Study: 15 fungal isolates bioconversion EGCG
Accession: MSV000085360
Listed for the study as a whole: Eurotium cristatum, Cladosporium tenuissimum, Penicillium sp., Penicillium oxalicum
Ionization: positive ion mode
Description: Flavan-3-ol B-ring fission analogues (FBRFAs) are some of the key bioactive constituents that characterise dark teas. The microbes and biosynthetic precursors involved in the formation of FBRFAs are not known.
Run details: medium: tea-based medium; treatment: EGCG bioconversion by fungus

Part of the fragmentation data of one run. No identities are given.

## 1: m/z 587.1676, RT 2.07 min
85.0258:50 127.0409:55 146.0246:62 182.0380:163 191.0439:90 254.0583:151 263.0612:174 272.0690:151 344.0911:167 425.1443:48 587.1680:999

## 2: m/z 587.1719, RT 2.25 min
85.0263:65 173.0306:81 182.0343:170 191.0447:111 200.0433:76 263.0672:120 272.0646:122 344.0886:71 425.1051:45 587.1689:999

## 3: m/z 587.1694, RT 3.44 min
182.0397:90 191.0378:154 201.0061:70 254.0569:57 263.0717:113 272.0696:180 344.0871:84 349.0633:73 587.1724:999

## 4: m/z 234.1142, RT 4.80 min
144.0824:76 145.0869:56 146.0920:56 188.1073:86 190.0898:253 191.0945:479 202.0894:46 218.0730:64 219.0917:528 220.0927:114 234.1143:999

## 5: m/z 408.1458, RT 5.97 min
127.0437:44 135.0313:26 138.0702:42 144.0420:54 149.0799:30 153.0417:143 166.0476:126 175.0515:123 194.0807:31 196.0542:50 204.0679:53 217.0709:999 232.0764:128 235.0858:262 241.0806:135 287.0688:44 311.1079:71 320.1115:864 321.1135:40 322.0992:30 329.1183:55 408.1476:192

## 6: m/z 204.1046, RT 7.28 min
161.0821:92 174.0876:37 176.1063:41 189.0818:109 190.0921:35 202.0858:104 204.1056:999

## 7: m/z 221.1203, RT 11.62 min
83.0101:44 135.0796:168 151.0830:45 161.0944:57 163.0779:141 177.0930:61 178.1074:48 179.1080:118 188.0817:62 191.0745:104 193.1242:53 205.0917:118 221.1194:999

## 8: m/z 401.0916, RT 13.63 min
139.0412:593 189.0574:95 193.0526:50 199.0466:85 205.0538:94 206.0589:73 217.0488:57 229.0410:57 235.0627:120 263.0566:219 399.0814:52 401.0899:999

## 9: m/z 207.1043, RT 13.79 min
91.0505:29 105.0631:30 128.0628:190 129.0647:29 131.0518:99 133.0719:34 135.0745:23 137.0594:96 143.0856:109 144.0868:28 145.0715:28 146.0732:43 149.0607:33 171.0842:36 173.0596:55 174.0676:376 175.0705:29 177.0564:115 178.0627:39 189.0924:189 190.0961:56 207.1048:999

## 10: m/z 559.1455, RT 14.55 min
139.0402:999 140.0399:90 151.0408:24 163.0394:63 189.0607:30 191.0711:26 193.0889:31 194.1002:21 217.0483:129 219.0681:21 229.0603:33 245.0435:44 263.0614:61 267.1051:28 405.1412:21 433.1377:23 439.1393:41 467.1372:40 495.1283:60 513.1400:475 514.1357:119 559.1448:385

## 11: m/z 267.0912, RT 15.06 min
119.0885:86 123.0743:45 135.0759:58 151.0817:74 163.0745:76 175.0732:59 178.0708:55 179.0697:115 190.0537:58 203.0701:320 216.0518:54 221.0828:143 222.0784:48 231.0658:461 232.0680:107 239.0939:97 249.0786:999 250.0827:160 267.0885:611

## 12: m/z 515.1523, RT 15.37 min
139.0402:999 140.0438:62 181.0555:89 245.0466:86 246.0629:49 255.1085:45 257.1146:108 289.1137:63 301.1093:298 302.1124:78 325.1086:127 451.1400:45

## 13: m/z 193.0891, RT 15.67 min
83.0602:109 91.0544:211 110.0694:383 123.0443:246 138.0665:999 165.0852:107 175.0741:125 193.0907:715

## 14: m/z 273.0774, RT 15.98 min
255.0678:172 273.0771:999

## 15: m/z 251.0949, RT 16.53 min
91.0521:50 107.0504:30 116.0603:27 119.0822:40 131.0824:40 137.0932:25 147.0849:29 169.0629:37 175.0391:44 189.0529:33 190.0692:36 191.0691:81 203.0386:66 204.0431:48 205.0862:127 206.0922:29 209.0790:25 215.0719:57 218.0584:35 233.0837:999 234.0868:108 251.0952:910

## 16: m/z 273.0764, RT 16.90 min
88.0734:113 255.0704:212 273.0781:999

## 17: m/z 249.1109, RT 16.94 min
91.0508:49 95.0807:38 105.0744:34 107.0519:55 116.0635:45 119.0833:87 135.0777:56 137.0976:32 147.0791:105 162.0640:35 175.0366:63 187.0831:57 191.0691:93 203.0355:77 204.0533:34 205.0840:219 209.0797:56 215.0672:60 218.0585:63 233.0842:999 234.0833:114 249.1137:117

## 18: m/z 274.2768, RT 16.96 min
255.0650:87 256.2637:43 274.2776:999

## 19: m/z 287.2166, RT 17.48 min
120.0790:34 121.0890:27 137.1076:97 146.0875:54 147.0889:58 158.0975:47 159.0933:44 160.1010:278 161.1064:29 172.1037:35 173.1097:101 174.1123:31 175.1220:59 201.1057:151 203.1207:37 215.1211:140 216.1265:83 230.1803:58 231.1854:33 269.2060:30 272.1854:41 287.2160:999

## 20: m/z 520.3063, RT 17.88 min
107.0509:285 119.0851:151 123.1118:54 161.1271:124 173.1302:68 227.1250:56 269.2153:63 323.2356:85 334.2320:77 457.2674:58 484.2736:82 485.2770:96 502.2964:322 503.2845:311 504.2903:109 520.3046:999

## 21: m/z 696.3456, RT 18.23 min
147.1162:83 163.0152:22 239.0558:40 337.0279:148 393.0891:118 394.0919:29 525.1839:88 581.2419:193 582.2441:60 637.3094:999 638.3124:267 639.3093:82 659.2933:23 696.3447:198

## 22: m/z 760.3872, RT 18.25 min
123.0900:51 124.0875:999 125.0809:104 126.0693:102 760.3869:183

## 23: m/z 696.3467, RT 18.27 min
147.1173:84 239.0471:30 295.1145:21 337.0320:106 393.0911:106 394.0864:28 525.1804:123 526.1880:51 581.2489:228 582.2593:48 583.2498:21 637.3135:999 638.3183:266 639.3253:70 659.3030:25 696.3517:207

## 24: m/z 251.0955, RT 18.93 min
91.0532:26 107.0469:24 117.0665:29 119.0827:75 131.0850:36 147.0776:34 148.0623:25 159.0766:39 162.0659:38 169.0668:28 175.0403:25 190.0639:49 191.0698:61 203.0385:77 204.0456:26 205.0864:134 206.0928:31 215.0723:44 218.0567:40 233.0845:999 234.0891:115 251.0949:762

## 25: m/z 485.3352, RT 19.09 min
197.1078:41 198.1213:82 393.2933:97 411.3010:79 485.3347:999

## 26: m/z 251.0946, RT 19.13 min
91.0518:40 107.0584:23 115.0548:21 119.0825:41 121.0623:27 131.0841:31 135.0756:32 147.0820:50 159.0832:36 172.0444:21 175.0417:25 177.0235:24 191.0697:103 203.0416:56 204.0483:28 205.0868:105 206.0920:37 215.0691:41 218.0603:25 233.0835:944 234.0877:131 251.0950:999

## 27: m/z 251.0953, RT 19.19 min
91.0517:46 107.0502:55 119.0880:76 120.0627:27 123.0828:25 133.0686:27 135.0833:26 147.0803:33 159.0793:58 162.0674:27 163.0720:31 169.0633:26 177.0928:22 190.0625:61 191.0701:70 203.0342:84 205.0855:139 209.0805:35 215.0709:47 233.0844:999 234.0891:185 251.0961:751

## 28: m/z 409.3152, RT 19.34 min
143.0986:38 171.1078:36 197.1302:31 253.1647:83 267.1873:51 268.1827:144 269.2020:76 409.3148:999

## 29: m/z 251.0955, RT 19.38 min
91.0552:33 105.0682:38 106.0750:27 107.0484:44 115.0523:30 119.0834:77 128.0569:33 135.0770:36 144.0565:26 147.0815:70 148.0522:35 162.0708:30 175.0436:37 177.0876:28 191.0673:62 203.0377:46 204.0504:36 205.0879:159 215.0732:48 233.0841:999 234.0861:142 251.0963:993

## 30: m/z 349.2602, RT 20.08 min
97.0603:65 107.0822:51 129.0716:55 143.0807:40 155.0914:84 157.1005:41 159.1141:38 171.1111:34 173.1005:44 181.1067:90 183.1146:38 195.1214:46 197.1343:44 207.1257:42 223.1480:54 226.1490:34 239.1753:58 249.1767:35 267.1744:122 294.2087:95 349.2566:999

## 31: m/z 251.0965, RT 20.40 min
91.0508:47 105.0751:40 107.0505:57 116.0664:37 119.0858:96 144.0580:54 147.0769:54 163.0774:34 169.0650:35 175.0385:35 177.0698:45 191.0724:62 203.0437:81 204.0455:35 205.0877:135 206.0901:33 209.0900:33 215.0658:47 218.0598:58 233.0827:896 234.0887:137 251.0961:999

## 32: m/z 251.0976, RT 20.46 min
91.0517:60 107.0530:65 119.0838:74 131.0855:68 135.0774:44 141.0692:64 147.0830:82 148.0538:37 159.0851:42 175.0482:38 187.0856:41 190.0638:37 191.0725:56 203.0383:79 205.0870:129 206.0946:39 209.0812:66 215.0729:74 218.0713:34 233.0861:999 234.0927:154 251.0970:983

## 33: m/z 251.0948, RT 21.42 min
91.0515:43 107.0580:52 117.0644:48 119.0841:74 131.0827:44 132.0804:79 159.0868:50 177.0949:62 187.0822:65 191.0745:67 203.0384:99 205.0808:195 209.0787:51 218.0518:56 233.0816:886 234.0801:202 251.0944:999

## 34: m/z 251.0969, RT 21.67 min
91.0498:50 107.0527:39 119.0780:56 144.0610:44 159.0807:38 169.0712:50 177.0157:34 187.0688:36 189.0600:40 203.0399:41 204.0407:46 205.0946:60 209.0883:31 215.0753:41 233.0858:889 234.0883:141 251.0968:999

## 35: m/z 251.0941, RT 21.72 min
115.0552:50 117.0660:62 119.0773:58 121.0666:40 131.0838:37 135.0540:48 137.0961:59 147.0830:58 169.0692:62 187.0778:48 191.0700:53 203.0378:51 204.0485:48 205.0918:162 215.0764:79 233.0840:999 234.0862:106 251.0953:964

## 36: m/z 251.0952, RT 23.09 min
91.0502:88 107.0536:46 116.0657:35 119.0833:109 131.0861:90 135.0455:60 137.1006:39 159.0758:34 162.0645:33 169.0647:44 177.0275:69 191.0707:55 195.0362:44 203.0363:106 205.0869:176 206.0877:38 209.0834:48 218.0592:51 233.0815:999 234.0888:114 251.0956:862

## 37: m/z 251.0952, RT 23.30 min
91.0520:55 105.0680:40 117.0654:25 119.0821:73 121.0604:25 123.0823:29 129.0664:35 131.0907:46 135.0768:27 147.0796:64 159.0762:35 191.0705:79 203.0289:70 205.0865:218 206.0827:29 209.0786:33 215.0727:66 218.0607:43 233.0835:999 234.0849:131 235.0884:26 251.0949:946
